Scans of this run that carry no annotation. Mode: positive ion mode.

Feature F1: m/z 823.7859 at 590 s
349.199 999
497.310 992
567.277 893
662.470 645
350.190 489
568.282 446
277.184 404
313.272 404
123.118 397
203.068 383
541.331 376
259.055 369
314.279 361
498.321 361
172.117 347
401.258 347
646.469 326
769.715 326
215.104 319
447.348 319
490.310 319
530.433 319
724.865 319
704.472 312
821.524 312
385.178 305
569.344 305
643.530 305

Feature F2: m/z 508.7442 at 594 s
473.308 999
313.284 932
429.270 899
500.388 866
499.351 849
133.091 816
500.357 799
166.086 766
371.148 766
297.191 749
312.872 749
471.129 749
507.171 732
164.148 716
206.970 699
306.900 699
349.193 699
406.263 699
506.368 699
226.940 683
256.302 683
288.157 683
437.189 683
465.295 683
268.298 666
327.201 666
492.537 666
272.795 649

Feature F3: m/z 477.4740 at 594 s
267.210 999
441.776 935
474.100 768
339.215 730
287.159 705
138.056 666
188.105 653
159.119 615
406.307 615
265.963 576
387.355 576
173.087 564
407.198 564
151.074 551
304.167 551
343.129 525
474.328 500
461.359 487
475.272 487
165.162 474
475.227 474
375.314 461
459.289 461
226.955 448
304.879 448
471.652 448
376.331 435
475.097 435

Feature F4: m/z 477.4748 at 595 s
475.283 999
437.991 974
475.392 885
265.159 670
352.091 670
226.958 632
419.340 607
167.075 594
311.283 594
153.055 582
458.385 582
474.303 582
475.657 582
125.059 556
337.141 556
475.092 556
327.230 544
351.229 544
248.130 531
139.143 519
397.274 519
474.126 519
474.213 519
165.090 506
447.074 506
474.794 506
267.217 493
315.874 493

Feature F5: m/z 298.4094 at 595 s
184.891 999
264.291 894
139.110 877
144.151 841
177.120 754
259.282 754
148.903 701
173.050 666
214.986 631
258.275 596
252.873 578

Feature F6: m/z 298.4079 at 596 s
263.034 999
255.980 945
98.980 908
239.232 872
257.243 872
150.100 836
268.047 817
296.142 763
257.156 745
195.139 709
283.190 709
121.950 690
159.976 672

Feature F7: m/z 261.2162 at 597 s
144.092 999
220.092 977
259.125 844

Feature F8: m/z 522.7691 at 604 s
520.576 999
270.315 474
226.954 397
520.388 372
199.209 352
284.970 327
388.855 327
455.199 327
519.957 320
341.295 314
481.440 314
488.305 307
129.053 301
390.886 301
158.963 295
398.380 288
511.251 288
389.848 282
272.974 275
393.202 275
232.977 269
207.032 263
320.883 263
519.385 263
184.884 256
517.750 256
520.297 256
521.264 256

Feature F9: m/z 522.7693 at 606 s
270.317 999
433.293 623
184.891 554
271.084 554
385.207 544
487.282 494
485.303 485
271.277 475
487.251 465
142.083 455
252.869 455
371.292 455
479.992 455
520.583 445
320.868 435
254.146 425
271.314 416
520.724 416
221.147 405
486.294 405
519.853 405
388.855 396
243.172 386
389.039 386
521.244 386
441.361 376
220.931 356
289.926 346

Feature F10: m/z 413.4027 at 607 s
301.142 999
371.152 683
372.171 625
411.238 599
411.476 566
345.924 441
411.270 441
383.787 433
227.210 425
233.938 425
365.743 425
185.158 416
393.207 416
302.152 408
371.231 408
222.134 400
344.136 391
332.117 383
410.754 383
237.144 366
352.286 350
170.996 341
298.825 341
343.129 341
408.748 341
410.472 333
411.339 316
240.239 308

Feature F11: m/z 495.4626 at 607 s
226.950 999
158.963 649
362.929 399
493.308 394
268.304 317
108.082 240
476.320 235
492.783 235
493.556 226
251.170 221
191.069 216
346.083 216
208.866 211
260.745 211
291.144 202
90.973 197
269.808 197
453.215 197
327.197 192
437.158 192
492.598 187
430.932 178
439.195 178
278.127 173
288.924 173
427.281 168
242.283 149
492.565 120

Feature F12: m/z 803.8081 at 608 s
413.266 999
414.270 233
301.140 116
302.140 42
226.953 37
415.267 35
158.964 20

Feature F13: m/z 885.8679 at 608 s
495.300 999
496.305 350
413.265 335
497.300 121
494.562 119
158.963 94
301.142 76
414.266 70
495.574 68
522.588 57
496.390 54
226.952 53
430.915 50
497.578 44
643.598 44
415.266 42
391.303 41
496.177 39
513.310 38
327.226 37
379.112 37
289.120 36
481.877 36
484.169 36
491.278 36
881.619 36
491.410 34
521.347 34

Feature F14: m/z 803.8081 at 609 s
413.266 999
414.269 347
301.142 125
415.273 54
302.144 29

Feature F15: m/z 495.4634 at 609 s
226.950 999
158.964 663
414.273 465
122.101 435
261.149 389
463.283 374
336.051 336
259.781 328
200.965 320
430.927 320
171.154 313
493.554 313
108.075 305
369.110 305
277.784 297
318.801 297
344.360 297
379.263 297
393.221 297
410.168 297
413.272 297
127.148 290
253.965 290
419.366 290
263.740 282
386.183 282
431.303 274
172.114 267

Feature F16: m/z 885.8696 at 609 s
495.300 999
494.566 350
414.265 274
413.263 258
496.308 248
495.567 163
226.950 113
498.318 89
301.133 82
497.257 82
264.271 79
470.233 79
271.126 77
294.944 77
463.338 76
362.924 74
493.095 74
239.247 72
301.158 72
354.423 72
412.436 72
427.843 72
256.230 71
415.274 71
495.361 71
820.067 71
861.574 71
266.988 69

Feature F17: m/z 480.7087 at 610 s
413.267 999
440.187 222
384.746 192
394.260 188
414.270 188
243.286 184
228.269 169
282.279 165
444.308 165
242.288 158
415.257 158
257.305 154
412.186 154
478.311 154
273.181 150
477.370 143
264.161 139
323.844 139
198.054 135
420.149 135
304.971 131
310.177 131

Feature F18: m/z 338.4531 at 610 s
321.317 999
303.303 817
135.118 401
149.130 395
151.145 301
121.099 282
109.097 276
304.309 276
254.245 264
226.220 243
170.154 231
156.137 216
268.257 210
240.232 206
322.322 206
142.130 197
198.179 197
104.045 194
165.015 176
111.116 173
185.177 158
181.191 155
177.106 152
135.916 149
255.246 149
199.187 146
125.129 143
114.093 140

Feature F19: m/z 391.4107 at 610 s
149.023 999
167.034 163
389.250 106
150.021 81
389.176 72
149.056 70
349.266 68
158.966 65
329.775 65
153.059 63
168.037 61
335.159 61
166.088 58
151.027 55
269.246 54
320.918 54
109.098 49
142.075 49
148.973 49
262.908 49
279.159 49
354.896 49
389.216 47
113.129 45
139.108 44
257.755 44
222.104 43
280.161 43

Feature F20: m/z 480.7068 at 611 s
413.266 999
209.142 578
478.317 553
441.315 504
324.973 487
414.262 454
172.004 438
166.098 405
464.539 405
170.011 388
477.250 347
288.940 339
452.300 339
180.961 330
128.949 322
228.272 314
282.306 306
442.289 306
266.280 297
441.277 289
477.780 289

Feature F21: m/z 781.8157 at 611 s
413.266 999
391.284 561
414.273 301
392.286 246
189.015 133
441.299 131
301.141 118
569.331 105
778.565 97
415.278 94
288.913 93
705.091 89
135.001 85
226.953 81
153.133 78
385.218 77
682.415 77
158.967 75
251.214 75
512.106 73
624.544 73
541.298 71
467.412 70
468.380 68
301.088 67
658.384 66
265.138 64
395.307 64

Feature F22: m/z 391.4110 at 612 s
279.159 999
149.021 648
134.087 409
371.230 367
389.174 324
197.979 313
280.160 298
136.118 292
111.115 276
318.166 276
223.140 271
226.960 260
349.274 255
107.966 244
150.029 244
243.215 244
348.167 244
373.355 239
239.155 234
281.157 234
303.840 234
389.265 234
389.093 228
389.323 228
132.984 223
184.982 223
344.058 223
356.255 223

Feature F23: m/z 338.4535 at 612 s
321.315 999
303.306 648
121.102 427
268.264 304
135.116 272
254.248 200
139.115 182
137.134 180
184.172 176
322.320 174
170.157 163
111.115 159
205.194 149
304.302 147
247.242 135
107.087 129
128.115 121
139.155 116
251.252 116
149.133 114
221.231 104
240.239 102
209.185 100
261.258 98
109.108 96
163.150 96
319.826 94
255.245 92

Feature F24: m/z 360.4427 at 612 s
226.953 999
158.968 601
294.228 303
313.900 293
314.909 293
341.292 270
358.240 221
156.993 193
209.042 193

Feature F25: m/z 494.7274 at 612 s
226.951 999
158.958 990
492.280 768
492.552 758
288.924 694
392.272 536
141.053 527
360.327 463
408.791 453
312.330 444
242.288 435
424.903 426
277.746 407
187.072 389
471.776 389
391.288 379
362.925 352
490.110 352
492.245 352
310.830 342
447.292 342
475.370 342
243.144 333
381.794 324

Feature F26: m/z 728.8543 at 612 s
391.282 999
392.285 162
685.424 80
226.950 73
279.157 71
360.329 61
393.287 61
711.577 48
336.790 46
392.367 45
726.550 45
257.015 43
337.213 43
726.468 43
371.143 42
309.247 39
658.406 39
694.435 39
263.241 38
271.225 38
398.198 38
726.743 38
390.045 37
630.451 37
659.463 37
333.148 37
631.499 37
725.508 37

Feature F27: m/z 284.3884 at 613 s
129.990 999
133.092 857
244.057 816
237.190 734

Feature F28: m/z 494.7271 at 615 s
226.954 999
492.294 699
447.313 674
493.212 658
463.282 491
357.981 483
288.922 458
158.964 441
375.156 441
492.358 425
492.548 416
455.319 408
464.274 400
395.139 383
480.433 383
133.982 375
242.301 375
301.929 375
470.951 375
393.160 366
425.149 366
167.065 358
242.279 341
294.931 341
415.332 341
492.406 341
215.094 333
220.932 325

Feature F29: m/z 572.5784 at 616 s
202.127 999
400.243 824
266.137 710
569.319 692
175.133 675
460.264 658
570.318 587
174.130 482
175.152 473
230.114 447
248.129 447
316.220 447
348.142 447
203.106 438
222.136 438
288.113 438
249.156 412
455.335 412
504.288 394
193.123 386
199.091 377
221.126 377
243.116 377
150.085 368
350.152 368
382.361 368
175.087 359
368.033 359

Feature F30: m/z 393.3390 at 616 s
231.179 999
223.098 880
210.116 830
391.286 762
168.045 661
149.022 593
391.183 491

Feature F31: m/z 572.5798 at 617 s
248.129 999
569.307 714
460.269 572
570.316 451
202.126 347
400.250 291
512.362 288
288.119 236
348.151 232
401.252 232
328.927 215
362.932 215
108.024 212
289.117 208
317.164 208
159.119 184
174.135 184
504.861 184
318.176 180
175.116 177
461.279 177
570.828 177
174.117 170
359.171 170
457.346 166
176.110 163
266.137 160
346.183 160

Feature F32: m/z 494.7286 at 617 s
226.950 999
288.922 433
158.962 291
362.934 232
270.319 224
491.388 224
220.934 189
128.139 185
385.183 185
90.973 173
135.115 173
137.127 173
294.955 173
321.147 173
295.193 165
319.114 161
265.164 157
427.284 157
428.284 157
492.403 157
255.149 153
378.818 153
163.142 146
427.218 142
318.798 138
455.335 118

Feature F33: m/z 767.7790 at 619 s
217.104 999
226.952 968
566.894 753
362.929 558
511.289 502
498.898 435
764.548 400
404.955 359
158.961 328
160.112 313
300.965 302
765.531 302
430.918 272
634.865 272
351.169 266
184.891 261
369.233 261
205.102 256
288.915 251
502.391 246
502.561 246
702.881 246
379.112 230
328.927 225
447.308 225
247.215 220
293.204 220
153.123 215

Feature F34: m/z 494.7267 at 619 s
226.949 999
158.963 734
110.121 546
127.150 487
409.142 478
367.659 461
489.832 461
492.551 461
453.278 444
477.415 367
270.325 359
288.928 359
204.854 350
293.160 350
431.783 350
493.206 350
161.103 341
203.132 341
428.276 324
362.929 307
427.283 307
491.348 307
271.078 299
283.310 299
492.454 299
430.920 290

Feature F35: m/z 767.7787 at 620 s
226.954 999
430.911 744
765.555 635
511.291 554
314.269 456
498.896 451
158.970 440
122.103 396
497.310 375
364.688 304
588.531 304
374.234 293
721.515 277
616.568 261
145.046 255
511.871 255
471.312 250
489.879 250
492.309 250
203.089 244
262.220 244
556.391 244
111.039 239
566.895 239
192.007 233
244.211 233
294.944 233
765.498 233

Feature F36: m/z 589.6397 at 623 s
587.428 999
547.077 514
248.208 441
363.185 419
228.139 411
554.852 404
183.143 375
226.961 360
419.118 360
521.381 360
280.260 353
265.968 338
552.452 338
253.891 331
436.209 323
350.885 316
587.305 308
200.103 294
218.130 294
260.243 294
587.894 294
156.079 286
271.162 286
337.183 286
553.917 279
554.380 279
177.111 272
217.076 272

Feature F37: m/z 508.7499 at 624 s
441.298 999
507.184 710
210.118 698
306.889 590
438.273 590
445.026 590
464.928 578
442.314 566
445.357 566
498.882 554
330.841 542
379.235 542
284.332 530
300.971 518
439.165 518
231.076 506
437.236 506
79.103 493
371.161 493
465.364 481
214.117 469
323.142 469
229.771 457
438.239 457
447.728 445
456.481 421
500.319 421
465.156 361

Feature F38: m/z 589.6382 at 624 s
525.295 999
587.433 976
156.072 829
320.869 681
173.086 659
388.857 647
243.118 613
419.236 602
261.184 590
571.383 568
171.065 556
184.890 556
219.176 556
351.153 534
456.324 522
555.397 522
248.951 511
524.840 511
270.259 500
316.726 488
313.293 477
488.269 465
570.418 465
278.242 454
363.163 454
337.132 443
397.661 443
575.404 443

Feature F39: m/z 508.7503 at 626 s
506.345 999
158.973 653
359.396 616
122.097 604
392.189 592
295.269 567
270.959 555
437.243 530
507.212 530
156.077 518
257.302 518
286.807 518
441.264 518
506.242 506
365.316 493
256.291 481
270.319 481
399.039 481
200.957 469
221.073 469
413.261 469
243.171 456
232.121 444
217.103 432
349.786 432
439.148 432
491.422 407
438.228 333

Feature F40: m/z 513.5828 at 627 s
511.365 999
510.345 688
510.844 609
226.958 506
482.316 408
122.093 360
447.897 305
511.746 305
257.302 292
309.138 292
379.902 280
155.970 274
188.105 274
320.868 274
509.601 274
254.276 268
340.168 268
511.603 268
333.358 262
355.143 238
471.086 238
474.454 238
264.941 232
308.886 232
337.129 232
200.948 225
343.213 225
378.887 225

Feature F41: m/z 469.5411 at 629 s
466.534 999
172.115 940
265.964 703
427.329 677
467.536 593
427.288 533
466.320 533
116.049 465
129.986 457
261.133 432
467.305 398
197.988 389
430.329 381
173.124 372
330.147 364
466.832 356
283.166 339
273.047 330
437.819 330
453.765 330
226.953 322
467.227 322
453.414 305
426.972 296
467.382 229

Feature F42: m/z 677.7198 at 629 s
247.134 999
673.490 867
574.217 837
241.125 808
403.243 808
662.480 793
642.941 779
608.464 764
643.355 720
663.454 720
284.275 705
226.954 676
293.136 676
133.082 661
265.969 661
378.910 661
439.178 661
472.901 661
383.276 646
404.908 646
471.287 646
577.363 646
613.377 646
643.910 646
158.966 632
218.069 617
253.103 617
297.949 617

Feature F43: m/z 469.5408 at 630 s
427.283 999
265.958 608
466.532 608
467.345 545
466.324 524
210.118 391
105.070 370
205.053 335
129.984 328
264.938 322
226.948 314
383.175 308
454.685 308
116.050 294
407.216 286
467.193 286
401.938 280
101.059 266
171.879 266
277.848 266
279.153 266
403.047 266
444.699 259
467.252 259
200.951 252
467.307 252
426.133 245
336.927 231

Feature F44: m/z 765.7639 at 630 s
497.313 999
509.275 709
226.950 575
430.928 441
750.597 338
265.966 317
763.451 301
247.093 274
243.097 263
291.188 263
299.220 252
145.096 247
456.312 247
510.295 242
141.128 236
294.947 236
319.252 236
535.451 236
763.632 236
254.872 231
701.524 231
702.869 231
762.488 231
635.486 226
762.568 226
208.955 220
278.186 220
291.238 220

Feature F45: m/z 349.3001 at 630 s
261.139 999
311.131 904
289.245 867
134.948 848
160.134 810
323.715 773
216.921 754
347.126 735
308.295 660
349.295 452

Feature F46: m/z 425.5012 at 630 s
202.075 999
184.895 889
117.891 692
338.134 527
423.234 516
215.100 483
423.307 483
423.398 483
228.143 472
310.272 439
344.131 439
420.096 439
313.195 428
240.162 417
227.969 406
357.138 406

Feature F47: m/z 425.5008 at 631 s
330.176 999
299.066 854
358.164 836
357.148 817
179.146 799
402.732 799
288.910 708
423.225 708
177.120 690
184.893 690
218.986 690
385.176 654
423.185 654
423.295 472

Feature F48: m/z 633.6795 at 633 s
362.926 999
226.948 811
158.964 434
430.911 369
631.439 346
157.080 292
498.898 276
142.061 269
155.066 253
499.918 246
630.114 242
569.308 238
507.335 234
291.227 204
500.417 200
227.962 192
243.131 181
307.373 177
169.089 173
458.238 173
616.430 173
361.277 169
127.038 165
129.984 165
614.500 165
108.077 161
144.990 161
598.891 161

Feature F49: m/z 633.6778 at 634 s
430.913 999
226.952 981
362.923 870
569.318 391
158.962 351
552.350 333
227.954 320
127.067 297
498.902 266
156.082 258
464.264 253
599.399 253
199.099 249
263.156 235
119.160 227
431.909 222
617.419 222
508.313 218
589.411 213
109.102 209
434.342 209
226.816 200
230.119 200
142.059 195
408.197 191
421.174 191
442.235 191
464.530 191

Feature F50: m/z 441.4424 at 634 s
439.290 999
409.279 607
186.129 471
357.145 431
410.253 431
375.224 408
398.896 408
230.001 359
306.890 359
197.981 352
341.729 352
193.981 344
202.993 336
218.113 312
226.945 312
438.254 312
416.268 304
411.358 296
422.306 288
439.232 280

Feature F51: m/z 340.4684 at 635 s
301.217 999
236.130 711
254.288 711
270.973 678
311.314 678
188.990 643
296.203 643

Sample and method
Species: Cyanobacteria
Acquired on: maXis
Preparation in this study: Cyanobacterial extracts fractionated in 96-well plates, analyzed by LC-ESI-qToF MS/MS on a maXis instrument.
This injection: method: LC-ESI-qToF MS/MS, maXis
Project: Cyanobacteria
